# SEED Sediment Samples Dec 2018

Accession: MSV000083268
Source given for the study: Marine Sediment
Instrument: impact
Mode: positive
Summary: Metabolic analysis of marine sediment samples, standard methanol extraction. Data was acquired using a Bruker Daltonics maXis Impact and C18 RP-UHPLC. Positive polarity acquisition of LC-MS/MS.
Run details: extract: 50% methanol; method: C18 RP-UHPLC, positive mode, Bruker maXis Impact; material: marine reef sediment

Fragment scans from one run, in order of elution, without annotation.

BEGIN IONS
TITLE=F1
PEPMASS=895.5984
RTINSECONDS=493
895.5974 999
283.2619 14
284.2664 10
END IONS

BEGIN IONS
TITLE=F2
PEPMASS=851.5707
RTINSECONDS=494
851.5709 999
283.2625 10
284.2674 7
END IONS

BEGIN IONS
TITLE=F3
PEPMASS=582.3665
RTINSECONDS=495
582.3652 999
309.2763 84
310.2816 23
558.0204 17
133.0835 12
311.2892 9
580.3531 8
579.3500 7
117.0911 7
579.8599 6
475.9859 6
89.0571 6
END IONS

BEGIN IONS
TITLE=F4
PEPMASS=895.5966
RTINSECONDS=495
895.5973 999
659.2837 21
717.2442 16
283.2598 15
285.2688 13
END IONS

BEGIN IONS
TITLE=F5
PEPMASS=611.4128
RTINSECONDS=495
611.4130 999
582.3721 102
354.0743 40
END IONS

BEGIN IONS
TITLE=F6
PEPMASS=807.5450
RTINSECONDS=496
807.5457 999
284.2646 9
283.2640 8
END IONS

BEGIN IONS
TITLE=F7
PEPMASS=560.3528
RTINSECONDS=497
560.3530 999
309.2774 108
310.2766 49
109.0974 18
END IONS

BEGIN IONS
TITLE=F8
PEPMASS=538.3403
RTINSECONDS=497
538.3395 999
309.2787 118
310.2809 24
133.0854 12
282.2749 9
256.2618 8
311.2931 8
135.1176 7
535.3221 7
393.2089 7
535.8362 6
89.0587 5
81.0691 5
END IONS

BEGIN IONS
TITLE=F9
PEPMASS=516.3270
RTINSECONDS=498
516.3256 999
309.2787 108
310.2811 35
513.5093 11
121.0997 11
95.0863 8
123.1154 6
89.0607 5
81.0692 5
END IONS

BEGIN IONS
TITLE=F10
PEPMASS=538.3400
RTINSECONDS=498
538.3393 999
309.2789 83
282.2780 48
311.2945 34
310.2766 29
284.2966 28
256.2587 25
111.1154 24
329.0868 22
354.0787 22
END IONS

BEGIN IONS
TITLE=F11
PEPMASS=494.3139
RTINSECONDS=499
494.3135 999
309.2805 83
310.2805 22
310.1816 9
437.1907 9
END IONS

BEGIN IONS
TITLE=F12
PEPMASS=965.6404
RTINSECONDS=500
965.6417 999
310.2827 16
309.2734 16
675.4592 9
311.2762 8
END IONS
